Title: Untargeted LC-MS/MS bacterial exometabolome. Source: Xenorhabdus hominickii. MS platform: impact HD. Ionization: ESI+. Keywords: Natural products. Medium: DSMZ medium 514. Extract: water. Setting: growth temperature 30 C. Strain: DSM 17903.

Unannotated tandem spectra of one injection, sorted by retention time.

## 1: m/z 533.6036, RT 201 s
<mzs>70.0128 110.0284 116.0290 129.0645 169.1025 226.1303 227.0795 389.2073 395.1908 526.2385</mzs>
<intensities>0.24 0.62 1.00 0.27 0.18 0.40 0.52 0.18 0.17 0.19</intensities>

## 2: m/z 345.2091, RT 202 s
<mzs>70.0121 110.0289 129.0649 147.0778 163.0415 178.1031 223.1317 229.1315 244.1441 251.1282</mzs>
<intensities>0.17 1.00 0.15 0.10 0.12 0.11 0.33 0.12 0.19 0.45</intensities>

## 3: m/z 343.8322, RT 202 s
<mzs>70.0129 84.0326 110.0283 120.0410 147.0777 163.0419 178.1026 223.1315 244.1423 251.1285</mzs>
<intensities>0.36 0.31 1.00 0.23 0.18 0.19 0.28 0.47 0.38 0.39</intensities>

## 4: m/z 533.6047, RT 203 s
<mzs>110.0286 116.0294 129.0635 169.1006 197.1000 226.1308 227.0784 266.1393 395.1889 526.2437</mzs>
<intensities>0.49 1.00 0.37 0.35 0.18 0.26 0.72 0.24 0.24 0.19</intensities>

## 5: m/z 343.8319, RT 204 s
<mzs>70.0127 84.0310 110.0285 129.0625 130.0478 163.0435 217.1100 223.1287 244.1440 251.1297</mzs>
<intensities>0.33 0.21 1.00 0.20 0.19 0.22 0.26 0.34 0.36 0.39</intensities>

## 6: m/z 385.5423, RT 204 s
<mzs>70.0144 110.0283 129.0629 130.0103 147.0388 155.0593 156.0431 231.1010 266.1052 363.1638</mzs>
<intensities>0.16 1.00 0.10 0.10 0.10 0.11 0.11 0.15 0.19 0.11</intensities>

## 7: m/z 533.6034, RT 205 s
<mzs>70.0129 110.0290 116.0291 129.0636 169.1013 226.1290 227.0777 266.1429 326.1563 395.1941</mzs>
<intensities>0.36 0.73 1.00 0.31 0.33 0.52 0.60 0.28 0.33 0.31</intensities>

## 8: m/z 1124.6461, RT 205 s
<mzs>344.1697 472.2329 583.3209 653.4061 781.4681 782.4698 926.5082 927.5107 928.5126 1124.6470</mzs>
<intensities>0.16 0.11 0.49 0.12 0.58 0.25 1.00 0.57 0.13 0.53</intensities>

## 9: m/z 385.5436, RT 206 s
<mzs>70.0125 110.0285 129.0631 130.0106 155.0558 183.1215 235.0932 244.1104 249.0778 266.1044</mzs>
<intensities>0.27 1.00 0.09 0.13 0.22 0.16 0.22 0.10 0.11 0.21</intensities>

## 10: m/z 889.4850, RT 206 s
<mzs>217.1091 229.1306 245.1074 263.1189 286.1578 383.2189 384.2198 627.3489 628.3521 889.4965</mzs>
<intensities>0.14 0.31 0.14 0.20 0.10 1.00 0.22 0.29 0.21 0.19</intensities>

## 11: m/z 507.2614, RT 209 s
<mzs>84.0328 110.0288 129.0634 147.0779 226.1306 244.1433 266.1399 337.0883 395.1954 507.2604</mzs>
<intensities>0.17 0.79 0.41 0.24 0.19 1.00 0.37 0.15 0.12 0.44</intensities>

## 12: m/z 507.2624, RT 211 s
<mzs>110.0283 129.0626 147.0785 217.1048 244.1436 245.1477 266.1427 371.6777 395.1917 507.2641</mzs>
<intensities>0.74 0.43 0.24 0.14 1.00 0.18 0.21 0.16 0.13 0.26</intensities>

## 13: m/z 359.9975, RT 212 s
<mzs>104.9902 110.0292 163.0428 180.0842 217.1062 231.0982 256.9447 274.9585 275.0989 292.9650</mzs>
<intensities>0.29 0.18 1.00 0.05 0.06 0.06 0.05 0.11 0.06 0.23</intensities>

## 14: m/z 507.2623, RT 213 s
<mzs>70.0135 110.0286 129.0628 147.0791 226.1296 244.1428 245.1503 266.1425 395.1927 507.2636</mzs>
<intensities>0.15 0.57 0.25 0.30 0.14 1.00 0.14 0.30 0.18 0.43</intensities>

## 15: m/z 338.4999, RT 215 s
<mzs>70.0131 84.0322 110.0285 120.0402 129.0642 130.0472 147.0776 217.1087 244.1431 266.1403</mzs>
<intensities>0.29 0.29 1.00 0.15 0.27 0.18 0.38 0.16 0.78 0.18</intensities>

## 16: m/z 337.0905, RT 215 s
<mzs>70.0126 84.0325 110.0285 120.0411 129.0639 130.0477 147.0773 217.1066 244.1424 266.1424</mzs>
<intensities>0.20 0.18 1.00 0.16 0.17 0.11 0.20 0.09 0.34 0.08</intensities>

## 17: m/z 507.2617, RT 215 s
<mzs>110.0293 129.0636 147.0779 226.1353 244.1430 266.1405 274.1363 371.6826 395.1935 507.2633</mzs>
<intensities>0.57 0.31 0.24 0.12 1.00 0.32 0.16 0.10 0.14 0.34</intensities>

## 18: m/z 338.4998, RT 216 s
<mzs>70.0128 84.0321 110.0284 120.0401 129.0635 130.0473 147.0770 217.1072 244.1428 266.1401</mzs>
<intensities>0.24 0.18 1.00 0.18 0.30 0.19 0.40 0.16 0.75 0.15</intensities>

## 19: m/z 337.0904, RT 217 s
<mzs>70.0124 84.0320 110.0287 120.0414 129.0638 130.0470 147.0766 217.1063 226.1307 244.1424</mzs>
<intensities>0.20 0.19 1.00 0.15 0.17 0.14 0.22 0.10 0.08 0.38</intensities>

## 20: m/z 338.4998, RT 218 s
<mzs>70.0128 84.0323 110.0284 120.0405 129.0632 130.0482 147.0769 217.1087 244.1430 266.1419</mzs>
<intensities>0.28 0.20 1.00 0.16 0.30 0.16 0.36 0.15 0.71 0.17</intensities>

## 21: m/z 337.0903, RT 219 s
<mzs>70.0130 84.0322 110.0287 120.0402 129.0629 130.0483 147.0771 217.1096 244.1435 266.1435</mzs>
<intensities>0.26 0.24 1.00 0.14 0.16 0.11 0.14 0.11 0.30 0.09</intensities>

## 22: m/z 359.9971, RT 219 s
<mzs>70.0116 104.9905 155.0579 163.0415 164.0450 218.1242 292.9704</mzs>
<intensities>0.06 0.35 0.06 1.00 0.09 0.05 0.17</intensities>

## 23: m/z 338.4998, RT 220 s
<mzs>70.0125 84.0325 110.0283 120.0397 129.0630 130.0472 147.0773 217.1081 244.1434 266.1413</mzs>
<intensities>0.28 0.17 1.00 0.15 0.30 0.15 0.31 0.16 0.62 0.17</intensities>

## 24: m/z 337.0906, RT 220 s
<mzs>70.0126 83.0117 84.0319 110.0288 120.0405 129.0637 130.0475 147.0778 217.1066 244.1435</mzs>
<intensities>0.21 0.11 0.18 1.00 0.14 0.21 0.09 0.25 0.10 0.39</intensities>

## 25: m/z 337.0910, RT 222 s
<mzs>70.0132 84.0324 110.0291 120.0411 129.0631 130.0479 147.0769 244.1435 266.1420 313.1688</mzs>
<intensities>0.27 0.21 1.00 0.13 0.21 0.23 0.23 0.34 0.08 0.08</intensities>

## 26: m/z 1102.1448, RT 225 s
<mzs>227.0790 344.1677 345.1722 472.2331 535.3177 583.3247 926.5106 927.5076 991.0540 1100.5906</mzs>
<intensities>0.11 1.00 0.10 0.14 0.08 0.21 0.49 0.20 0.08 0.10</intensities>

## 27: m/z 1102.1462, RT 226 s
<mzs>227.0791 344.1690 584.3287 682.4016 764.4489 866.4743 926.5101 927.5110 990.5712 991.0596</mzs>
<intensities>0.18 1.00 0.11 0.07 0.09 0.08 0.40 0.21 0.07 0.09</intensities>

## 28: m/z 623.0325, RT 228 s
<mzs>393.9597 413.9673 415.9626 455.9812 475.9880 477.9835 540.0029 541.0032 558.0145 623.0323</mzs>
<intensities>0.16 0.16 0.14 0.16 0.16 0.41 0.97 0.10 0.32 1.00</intensities>

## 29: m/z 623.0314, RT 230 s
<mzs>331.9393 393.9613 413.9659 415.9640 455.9805 475.9882 477.9832 540.0031 558.0130 623.0325</mzs>
<intensities>0.09 0.20 0.11 0.12 0.19 0.17 0.38 0.86 0.29 1.00</intensities>

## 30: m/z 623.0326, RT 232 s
<mzs>393.9589 413.9665 415.9633 455.9814 475.9854 477.9827 540.0035 541.0074 558.0142 623.0330</mzs>
<intensities>0.16 0.15 0.15 0.16 0.20 0.32 0.88 0.12 0.34 1.00</intensities>

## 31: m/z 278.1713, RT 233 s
<mzs>91.0073 105.0262 117.0285 155.0512 179.0545 191.0566 205.0737 218.0837 233.1087 278.1708</mzs>
<intensities>0.46 0.52 0.63 0.42 0.34 1.00 0.53 0.67 0.88 0.42</intensities>

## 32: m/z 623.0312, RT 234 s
<mzs>331.9407 393.9594 415.9615 455.9793 475.9861 477.9828 540.0034 541.0051 558.0143 623.0322</mzs>
<intensities>0.09 0.16 0.15 0.16 0.16 0.35 0.88 0.10 0.34 1.00</intensities>

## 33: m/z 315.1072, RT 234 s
<mzs>91.0050 98.9302 104.9904 110.0265 116.9430 123.0731 149.0246 150.0297 176.9608 292.9677</mzs>
<intensities>0.06 0.13 0.49 0.06 0.07 0.06 1.00 0.10 0.05 0.06</intensities>

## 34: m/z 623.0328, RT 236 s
<mzs>331.9388 393.9606 413.9685 415.9639 455.9816 475.9881 477.9839 540.0028 558.0137 623.0308</mzs>
<intensities>0.10 0.19 0.12 0.10 0.19 0.24 0.35 0.97 0.35 1.00</intensities>

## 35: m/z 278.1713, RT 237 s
<mzs>91.0072 105.0260 117.0287 155.0514 179.0545 191.0566 205.0741 218.0827 233.1091 278.1712</mzs>
<intensities>0.44 0.60 0.59 0.34 0.36 1.00 0.55 0.62 0.72 0.37</intensities>

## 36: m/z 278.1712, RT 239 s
<mzs>91.0076 105.0265 117.0286 155.0517 179.0551 191.0566 203.0575 205.0736 218.0830 233.1085</mzs>
<intensities>0.54 0.65 0.68 0.51 0.42 1.00 0.42 0.54 0.85 0.97</intensities>

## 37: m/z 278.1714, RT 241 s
<mzs>91.0077 105.0262 117.0293 155.0506 179.0558 191.0565 205.0736 218.0833 233.1090 278.1709</mzs>
<intensities>0.55 0.57 0.66 0.46 0.34 1.00 0.50 0.72 0.83 0.35</intensities>

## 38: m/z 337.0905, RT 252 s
<mzs>70.0132 84.0327 110.0285 111.0310 129.0641 130.0468 147.0776 244.1449 313.1699 337.0907</mzs>
<intensities>0.34 0.33 1.00 0.15 0.37 0.14 0.32 0.30 0.14 0.31</intensities>

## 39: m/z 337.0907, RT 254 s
<mzs>70.0131 84.0325 110.0286 111.0328 120.0403 129.0633 130.0479 147.0783 244.1429 337.0928</mzs>
<intensities>0.32 0.17 1.00 0.10 0.10 0.15 0.21 0.20 0.20 0.17</intensities>

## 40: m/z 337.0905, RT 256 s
<mzs>70.0126 83.0128 110.0285 129.0637 130.0475 147.0765 217.1093 244.1422 266.1367 337.0889</mzs>
<intensities>0.24 0.11 1.00 0.15 0.11 0.19 0.16 0.24 0.09 0.13</intensities>

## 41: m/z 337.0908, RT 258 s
<mzs>70.0134 84.0315 110.0285 111.0324 129.0627 139.0865 147.0777 217.1086 244.1441 337.0924</mzs>
<intensities>0.19 0.12 1.00 0.10 0.16 0.10 0.18 0.09 0.34 0.35</intensities>

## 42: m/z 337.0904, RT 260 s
<mzs>70.0132 110.0289 120.0390 130.0454 147.0765 155.0601 217.1059 244.1410 266.1402 337.0925</mzs>
<intensities>0.23 1.00 0.14 0.18 0.17 0.12 0.10 0.40 0.11 0.23</intensities>

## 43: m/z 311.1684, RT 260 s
<mzs>111.0014 125.0207 153.0191 163.0787 181.0914 191.0782 192.0845 209.0911 210.0943 237.0884</mzs>
<intensities>0.10 0.04 0.24 0.06 0.04 0.14 0.05 1.00 0.11 0.18</intensities>

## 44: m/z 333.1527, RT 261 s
<mzs>104.9898 149.0245 150.0279</mzs>
<intensities>0.21 1.00 0.10</intensities>

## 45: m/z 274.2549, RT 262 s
<mzs>88.0277 91.0078 102.0448 106.0436 107.9237 109.0596 256.2409 274.2540</mzs>
<intensities>0.12 0.03 0.06 0.06 0.03 0.06 0.20 1.00</intensities>

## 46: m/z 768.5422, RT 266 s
<mzs>376.2480 377.2518 378.2532 393.2770 394.2614 398.2307</mzs>
<intensities>1.00 0.23 0.03 0.07 0.10 0.18</intensities>

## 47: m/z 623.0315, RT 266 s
<mzs>393.9599 413.9670 415.9629 455.9790 475.9866 477.9818 540.0020 541.0091 558.0153 623.0323</mzs>
<intensities>0.20 0.11 0.13 0.13 0.19 0.35 0.84 0.09 0.38 1.00</intensities>

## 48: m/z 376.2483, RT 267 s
<mzs>126.0149 208.1171 209.1007 218.1015 275.1561 292.1852 293.1696 294.1710 302.1694 376.2491</mzs>
<intensities>0.04 0.09 0.28 0.08 0.16 0.23 0.19 0.04 0.22 1.00</intensities>

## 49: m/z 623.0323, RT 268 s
<mzs>393.9615 413.9673 415.9650 455.9797 475.9886 477.9836 540.0034 541.0101 558.0144 623.0314</mzs>
<intensities>0.13 0.10 0.12 0.15 0.18 0.35 0.82 0.10 0.30 1.00</intensities>

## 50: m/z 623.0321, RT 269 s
<mzs>393.9600 413.9664 415.9621 455.9799 457.9754 475.9874 477.9815 540.0031 558.0147 623.0326</mzs>
<intensities>0.17 0.10 0.12 0.17 0.09 0.19 0.34 0.74 0.29 1.00</intensities>

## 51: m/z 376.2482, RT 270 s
<mzs>208.1175 209.1041 218.1022 275.1537 292.1844 293.1698 302.1692 303.1721 358.2341 376.2482</mzs>
<intensities>0.10 0.14 0.05 0.06 0.35 0.14 0.29 0.08 0.04 1.00</intensities>

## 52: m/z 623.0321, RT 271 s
<mzs>331.9385 393.9609 413.9674 415.9630 455.9812 475.9872 477.9840 540.0035 558.0123 623.0323</mzs>
<intensities>0.07 0.18 0.10 0.12 0.14 0.17 0.36 0.77 0.27 1.00</intensities>

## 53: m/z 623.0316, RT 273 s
<mzs>331.9383 393.9601 413.9682 415.9627 455.9814 475.9883 477.9823 540.0023 558.0136 623.0336</mzs>
<intensities>0.08 0.13 0.12 0.12 0.14 0.20 0.30 0.72 0.30 1.00</intensities>

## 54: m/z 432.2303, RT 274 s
<mzs>91.0069 104.9509 107.0422 110.0295 119.0462 120.0466 135.0423 136.0446 156.0395 175.0002</mzs>
<intensities>0.08 0.20 0.29 0.11 1.00 0.06 0.63 0.07 0.06 0.09</intensities>

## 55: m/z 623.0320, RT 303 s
<mzs>331.9391 393.9605 413.9673 415.9616 455.9789 475.9872 477.9839 540.0029 558.0132 623.0324</mzs>
<intensities>0.08 0.15 0.15 0.13 0.13 0.19 0.31 0.77 0.29 1.00</intensities>

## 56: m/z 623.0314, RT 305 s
<mzs>393.9614 413.9654 415.9645 455.9779 475.9866 477.9832 540.0016 541.0025 558.0170 623.0327</mzs>
<intensities>0.21 0.14 0.15 0.17 0.21 0.35 1.00 0.10 0.34 1.00</intensities>

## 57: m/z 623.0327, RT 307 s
<mzs>331.9406 393.9594 413.9662 415.9620 455.9800 475.9865 477.9815 540.0016 558.0132 623.0317</mzs>
<intensities>0.08 0.21 0.17 0.13 0.16 0.21 0.33 1.00 0.36 0.92</intensities>

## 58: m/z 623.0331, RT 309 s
<mzs>331.9386 393.9588 413.9683 415.9630 455.9795 475.9850 477.9821 540.0029 558.0140 623.0327</mzs>
<intensities>0.11 0.19 0.12 0.12 0.21 0.24 0.35 0.94 0.31 1.00</intensities>

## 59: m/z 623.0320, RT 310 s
<mzs>331.9377 393.9580 413.9666 415.9626 455.9802 475.9885 477.9814 540.0025 558.0149 623.0319</mzs>
<intensities>0.12 0.23 0.14 0.11 0.15 0.23 0.34 1.00 0.36 0.89</intensities>

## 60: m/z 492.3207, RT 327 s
<mzs>186.9640 251.0240 307.0930 308.1021 363.1605 364.1611 365.1698 419.2265 420.2297 475.2885</mzs>
<intensities>0.05 0.26 0.51 0.08 1.00 0.26 0.04 0.24 0.05 0.04</intensities>

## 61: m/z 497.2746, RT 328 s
<mzs>80.9001 132.9473 153.0201 186.9634 262.9622 364.1649 365.1639 441.2071 442.2130 497.2763</mzs>
<intensities>0.04 0.04 0.04 0.11 0.05 0.05 0.05 0.20 0.10 1.00</intensities>

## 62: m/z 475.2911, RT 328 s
<mzs>176.0374 251.0247 252.0321 307.0921 308.0984 363.1597 364.1633 419.2298 420.2299 473.3418</mzs>
<intensities>0.04 0.77 0.12 1.00 0.27 0.63 0.27 0.06 0.05 0.15</intensities>

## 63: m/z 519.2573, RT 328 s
<mzs>80.9006 104.9470 128.9141 176.0355 228.9568 363.1560 517.3674 519.2570</mzs>
<intensities>0.01 0.01 0.02 0.03 0.02 0.02 0.11 1.00</intensities>

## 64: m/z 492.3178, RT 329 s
<mzs>104.9490 186.9623 251.0247 307.0926 308.0995 363.1608 364.1639 365.1646 419.2281 420.2288</mzs>
<intensities>0.08 0.03 0.31 0.66 0.13 1.00 0.27 0.04 0.23 0.08</intensities>

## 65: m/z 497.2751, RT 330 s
<mzs>104.9493 123.0016 128.9155 162.0166 186.9643 308.1011 337.0887 441.2090 442.2101 497.2745</mzs>
<intensities>0.07 0.04 0.05 0.03 0.03 0.04 0.03 0.28 0.09 1.00</intensities>

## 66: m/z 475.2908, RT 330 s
<mzs>228.9575 251.0248 252.0301 307.0937 308.0944 363.1609 364.1627 381.1670 419.2216 473.3369</mzs>
<intensities>0.05 0.97 0.11 1.00 0.18 0.90 0.19 0.06 0.08 0.21</intensities>

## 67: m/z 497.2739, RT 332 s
<mzs>132.9487 186.9625 252.0266 309.1011 363.1605 364.1646 441.2085 442.2132 443.2131 497.2758</mzs>
<intensities>0.02 0.03 0.03 0.03 0.02 0.02 0.30 0.10 0.02 1.00</intensities>

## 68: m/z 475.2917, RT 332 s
<mzs>251.0254 252.0272 307.0929 308.0949 363.1607 364.1633 365.1683 419.2286</mzs>
<intensities>0.71 0.12 1.00 0.17 0.81 0.20 0.03 0.08</intensities>

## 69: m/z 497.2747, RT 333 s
<mzs>252.0317 308.0971 309.1049 364.1664 365.1659 385.1453 421.2263 441.2075 442.2133 497.2747</mzs>
<intensities>0.02 0.02 0.02 0.03 0.04 0.02 0.01 0.28 0.10 1.00</intensities>

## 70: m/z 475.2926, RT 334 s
<mzs>147.0816 251.0257 252.0271 307.0923 308.0943 363.1600 364.1623 419.2286 473.3385</mzs>
<intensities>0.03 0.91 0.12 1.00 0.20 0.94 0.21 0.06 0.04</intensities>

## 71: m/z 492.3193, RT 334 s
<mzs>251.0248 252.0277 307.0928 308.0959 363.1607 364.1643 365.1702 419.2264 420.2278 441.2092</mzs>
<intensities>0.33 0.04 0.56 0.11 1.00 0.24 0.04 0.23 0.07 0.05</intensities>

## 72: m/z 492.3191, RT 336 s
<mzs>251.0245 252.0281 307.0934 308.0968 363.1605 364.1640 419.2268 420.2315 441.2066 475.2952</mzs>
<intensities>0.36 0.05 0.55 0.10 1.00 0.24 0.20 0.08 0.05 0.05</intensities>

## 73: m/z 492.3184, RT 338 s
<mzs>104.9478 162.0183 251.0239 307.0927 308.0929 363.1593 364.1630 419.2274 420.2260 441.2127</mzs>
<intensities>0.12 0.07 0.31 0.59 0.14 1.00 0.25 0.18 0.07 0.06</intensities>

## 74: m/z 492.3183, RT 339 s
<mzs>104.9497 186.9637 244.9325 251.0250 252.0284 307.0920 308.0971 363.1590 364.1623 419.2269</mzs>
<intensities>0.19 0.06 0.07 0.29 0.06 0.64 0.15 1.00 0.34 0.20</intensities>

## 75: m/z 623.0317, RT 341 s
<mzs>393.9622 413.9679 415.9613 455.9778 457.9756 475.9877 477.9843 540.0023 558.0168 623.0331</mzs>
<intensities>0.17 0.07 0.12 0.16 0.07 0.21 0.33 0.85 0.34 1.00</intensities>

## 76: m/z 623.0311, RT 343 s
<mzs>331.9384 393.9580 415.9599 455.9793 475.9886 477.9840 540.0018 541.0042 558.0144 623.0318</mzs>
<intensities>0.09 0.14 0.10 0.17 0.19 0.32 0.87 0.10 0.30 1.00</intensities>

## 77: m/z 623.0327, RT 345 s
<mzs>351.9476 393.9586 415.9645 455.9851 475.9882 477.9844 540.0018 541.0032 558.0159 623.0327</mzs>
<intensities>0.09 0.15 0.13 0.12 0.22 0.29 0.91 0.13 0.29 1.00</intensities>

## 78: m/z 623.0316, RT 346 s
<mzs>331.9407 393.9585 413.9688 415.9641 455.9803 475.9837 477.9846 540.0027 558.0162 623.0339</mzs>
<intensities>0.09 0.17 0.09 0.14 0.14 0.17 0.35 0.88 0.31 1.00</intensities>

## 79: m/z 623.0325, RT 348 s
<mzs>393.9595 413.9682 415.9655 455.9807 475.9884 477.9849 540.0030 541.0042 558.0173 623.0330</mzs>
<intensities>0.14 0.10 0.12 0.10 0.21 0.34 0.79 0.07 0.26 1.00</intensities>

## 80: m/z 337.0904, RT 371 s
<mzs>90.9306 104.9484 172.9517 175.0041 176.0332 184.8573 186.9642 202.8721 335.2021 337.0895</mzs>
<intensities>0.16 1.00 0.06 0.22 0.10 0.08 0.16 0.05 0.10 0.11</intensities>

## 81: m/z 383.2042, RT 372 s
<mzs>104.9481 123.0387 137.0261 184.8585 301.1942 302.2004</mzs>
<intensities>0.15 0.05 0.05 0.28 1.00 0.10</intensities>

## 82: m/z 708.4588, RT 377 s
<mzs>167.9497 181.9636 185.9588 287.1811 401.1953 466.2211 523.4668 524.4683 651.4064 708.4591</mzs>
<intensities>0.08 0.07 0.07 0.06 0.07 0.11 0.18 0.05 0.06 1.00</intensities>

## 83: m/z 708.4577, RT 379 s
<mzs>167.9473 181.9661 185.9610 287.1773 401.1954 402.2043 466.2208 523.4709 665.4117 708.4570</mzs>
<intensities>0.07 0.04 0.07 0.07 0.09 0.03 0.11 0.11 0.03 1.00</intensities>

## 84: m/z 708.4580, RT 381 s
<mzs>167.9471 184.8587 185.9612 287.1748 401.1962 423.1816 466.2220 523.4711 524.4722 708.4570</mzs>
<intensities>0.08 0.05 0.07 0.06 0.13 0.05 0.12 0.16 0.03 1.00</intensities>

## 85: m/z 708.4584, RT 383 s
<mzs>167.9474 185.9611 287.1757 299.2393 401.1973 466.2256 523.4672 524.4656 665.4111 708.4582</mzs>
<intensities>0.08 0.09 0.08 0.03 0.13 0.10 0.12 0.04 0.03 1.00</intensities>

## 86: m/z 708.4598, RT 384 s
<mzs>167.9486 185.9600 228.9604 287.1775 299.2400 401.1944 423.1798 466.2236 523.4703 708.4590</mzs>
<intensities>0.06 0.05 0.04 0.07 0.03 0.12 0.04 0.10 0.10 1.00</intensities>

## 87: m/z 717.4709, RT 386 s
<mzs>163.9754 194.9749 523.4697 524.4715 537.4824 559.4642 575.5005 657.4509 714.5098 717.4687</mzs>
<intensities>0.11 1.00 0.18 0.09 0.12 0.11 0.11 0.15 0.08 0.15</intensities>

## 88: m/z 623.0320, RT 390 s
<mzs>184.8589 228.9601 331.9419 415.9623 455.9781 475.9870 477.9784 540.0031 558.0119 623.0286</mzs>
<intensities>0.16 0.12 0.11 0.14 0.19 0.20 0.39 0.91 0.31 1.00</intensities>

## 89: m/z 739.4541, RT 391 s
<mzs>163.9764 184.8601 198.9467 216.9606 423.1802 475.2344 575.5009 736.4905 737.4880 739.4550</mzs>
<intensities>0.13 0.14 0.47 0.09 0.08 0.07 0.12 0.24 0.11 1.00</intensities>

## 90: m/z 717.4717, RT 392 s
<mzs>120.9253 163.9755 194.9747 523.4699 524.4703 537.4812 551.5026 573.4857 714.5093 717.4697</mzs>
<intensities>0.09 0.14 1.00 0.22 0.09 0.11 0.10 0.09 0.12 0.16</intensities>

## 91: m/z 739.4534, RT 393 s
<mzs>163.9763 181.9641 184.8571 198.9467 216.9586 497.2235 597.4833 736.4976 737.4896 739.4519</mzs>
<intensities>0.08 0.07 0.12 0.43 0.08 0.07 0.07 0.20 0.09 1.00</intensities>

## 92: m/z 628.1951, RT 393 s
<mzs>223.0387 225.0221 284.9907 299.0448 300.0454 355.0570 356.0583 357.0536 359.0168 371.0884</mzs>
<intensities>0.61 0.18 0.42 0.56 0.19 1.00 0.27 0.17 0.28 0.22</intensities>

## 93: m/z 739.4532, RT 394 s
<mzs>120.9258 198.9471 216.9582 287.1756 346.7742 475.2346 575.5000 736.4897 737.4927 739.4532</mzs>
<intensities>0.05 0.42 0.08 0.05 0.05 0.10 0.05 0.13 0.15 1.00</intensities>

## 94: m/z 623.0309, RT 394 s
<mzs>184.8589 299.0450 393.9603 415.9635 455.9796 475.9832 477.9834 540.0019 558.0126 623.0309</mzs>
<intensities>0.11 0.14 0.11 0.10 0.14 0.10 0.28 0.68 0.26 1.00</intensities>

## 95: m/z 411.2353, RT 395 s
<mzs>104.9481 181.0531 184.8602 186.9665 209.0539 244.9308 329.2284 330.2336 331.2348 409.2062</mzs>
<intensities>0.24 0.05 0.18 0.05 0.05 0.05 1.00 0.10 0.06 0.07</intensities>

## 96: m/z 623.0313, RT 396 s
<mzs>184.8568 355.0546 393.9562 413.9620 455.9803 475.9872 477.9860 540.0026 558.0156 623.0299</mzs>
<intensities>0.08 0.13 0.11 0.08 0.16 0.14 0.24 0.81 0.24 1.00</intensities>

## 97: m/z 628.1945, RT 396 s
<mzs>223.0385 225.0183 284.9918 299.0443 301.0425 355.0569 356.0562 357.0545 359.0134 371.0886</mzs>
<intensities>0.39 0.21 0.27 0.46 0.16 1.00 0.44 0.15 0.22 0.19</intensities>

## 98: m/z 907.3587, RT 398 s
<mzs>124.0476 181.9739 523.4755 708.4572 709.4489 722.4716 723.4858 739.4548 740.4539 907.3577</mzs>
<intensities>0.07 0.07 0.11 0.26 0.09 0.17 0.10 0.09 0.08 1.00</intensities>

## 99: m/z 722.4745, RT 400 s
<mzs>181.9655 199.9783 401.1957 423.1793 480.2413 665.4148 666.4177 685.4391 686.4479 722.4750</mzs>
<intensities>0.51 0.06 0.15 0.10 0.06 0.27 0.09 0.35 0.13 1.00</intensities>

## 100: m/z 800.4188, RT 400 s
<mzs>241.9054 242.9064 259.9177 260.9181 266.0177 523.4672 524.4694 722.4729 739.4540 782.4058</mzs>
<intensities>0.48 0.10 1.00 0.13 0.10 0.25 0.15 0.40 0.15 0.20</intensities>

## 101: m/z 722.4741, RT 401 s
<mzs>181.9648 199.9742 287.1785 401.1983 423.1812 665.4146 666.4152 685.4355 686.4409 722.4739</mzs>
<intensities>0.49 0.06 0.06 0.07 0.15 0.22 0.10 0.31 0.07 1.00</intensities>

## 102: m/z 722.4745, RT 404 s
<mzs>181.9653 194.9751 287.1758 401.1965 423.1812 665.4164 666.4152 685.4375 686.4415 722.4745</mzs>
<intensities>0.39 0.05 0.05 0.10 0.14 0.32 0.10 0.30 0.10 1.00</intensities>

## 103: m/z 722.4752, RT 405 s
<mzs>181.9648 199.9785 401.1956 423.1807 480.2406 665.4141 666.4195 685.4385 686.4360 722.4743</mzs>
<intensities>0.41 0.06 0.13 0.11 0.05 0.22 0.10 0.33 0.09 1.00</intensities>

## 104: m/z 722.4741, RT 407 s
<mzs>181.9652 198.9463 401.1960 423.1762 480.2390 665.4153 666.4168 685.4376 686.4434 722.4739</mzs>
<intensities>0.51 0.07 0.11 0.14 0.08 0.28 0.11 0.37 0.15 1.00</intensities>

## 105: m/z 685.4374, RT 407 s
<mzs>120.9267 163.9758 184.8609 509.4544 519.2578 523.4666 524.4701 545.4498 643.4269 685.4376</mzs>
<intensities>0.11 0.19 0.03 0.03 0.07 0.14 0.04 0.15 0.10 1.00</intensities>

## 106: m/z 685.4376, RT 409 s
<mzs>120.9257 163.9752 519.2573 523.4674 524.4722 531.4371 545.4471 546.4483 643.4316 685.4380</mzs>
<intensities>0.14 0.19 0.07 0.19 0.06 0.03 0.06 0.03 0.08 1.00</intensities>

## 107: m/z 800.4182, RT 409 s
<mzs>181.9644 241.9046 242.9061 259.9185 260.9183 523.4688 722.4736 723.4768 739.4542 782.4065</mzs>
<intensities>0.14 0.70 0.12 1.00 0.22 0.39 0.49 0.13 0.37 0.18</intensities>

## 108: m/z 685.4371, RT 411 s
<mzs>120.9248 163.9751 509.4519 519.2582 520.2626 523.4657 524.4655 545.4529 643.4359 685.4375</mzs>
<intensities>0.05 0.14 0.04 0.08 0.03 0.13 0.06 0.07 0.04 1.00</intensities>

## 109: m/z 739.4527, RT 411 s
<mzs>120.9253 163.9769 184.8578 198.9472 216.9630 475.2378 575.5004 736.4938 737.5134 739.4531</mzs>
<intensities>0.05 0.07 0.06 0.65 0.09 0.13 0.07 0.10 0.05 1.00</intensities>

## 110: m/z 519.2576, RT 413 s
<mzs>81.0218 104.9476 182.8628 184.8599 444.3676 517.2510 517.3065 517.3806 517.4504 519.2563</mzs>
<intensities>0.02 0.02 0.04 0.05 0.03 0.02 0.02 0.03 0.02 1.00</intensities>

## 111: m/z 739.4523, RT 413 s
<mzs>163.9735 184.8611 198.9461 216.9575 287.1782 497.2147 550.5248 736.4911 737.5020 739.4551</mzs>
<intensities>0.08 0.06 0.50 0.05 0.07 0.06 0.08 0.08 0.08 1.00</intensities>

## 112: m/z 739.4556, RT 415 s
<mzs>163.9757 184.8592 198.9464 287.1780 497.2200 550.5192 736.4860 737.4905 737.5394 739.4525</mzs>
<intensities>0.09 0.11 0.56 0.07 0.06 0.10 0.10 0.08 0.05 1.00</intensities>

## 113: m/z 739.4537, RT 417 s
<mzs>120.9252 163.9743 184.8609 198.9476 216.9583 497.2238 736.4908 736.5402 737.5229 739.4524</mzs>
<intensities>0.09 0.11 0.08 0.58 0.06 0.06 0.13 0.15 0.09 1.00</intensities>

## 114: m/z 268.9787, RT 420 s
<mzs>104.9487 105.9523 128.9147 184.8599 186.9660</mzs>
<intensities>1.00 0.05 0.06 0.14 0.12</intensities>

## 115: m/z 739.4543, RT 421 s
<mzs>163.9752 184.8587 198.9467 216.9596 475.2356 575.5012 597.4821 736.4921 737.5007 739.4532</mzs>
<intensities>0.12 0.10 0.64 0.10 0.09 0.07 0.07 0.20 0.07 1.00</intensities>

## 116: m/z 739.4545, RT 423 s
<mzs>163.9738 184.8580 198.9473 216.9592 475.2342 497.2220 575.5039 597.4764 737.4924 739.4537</mzs>
<intensities>0.09 0.11 0.53 0.08 0.06 0.08 0.06 0.07 0.06 1.00</intensities>

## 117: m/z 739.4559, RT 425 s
<mzs>120.9257 163.9749 198.9463 216.9599 287.1796 475.2416 497.2202 575.5015 736.5324 739.4545</mzs>
<intensities>0.06 0.09 0.55 0.05 0.06 0.08 0.05 0.07 0.06 1.00</intensities>

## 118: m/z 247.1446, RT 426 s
<mzs>80.8997 104.9485 107.0162 124.0462 125.0514 148.0506 165.0783 166.9740 184.8590</mzs>
<intensities>0.07 0.08 0.11 1.00 0.05 0.14 0.09 0.07 0.13</intensities>
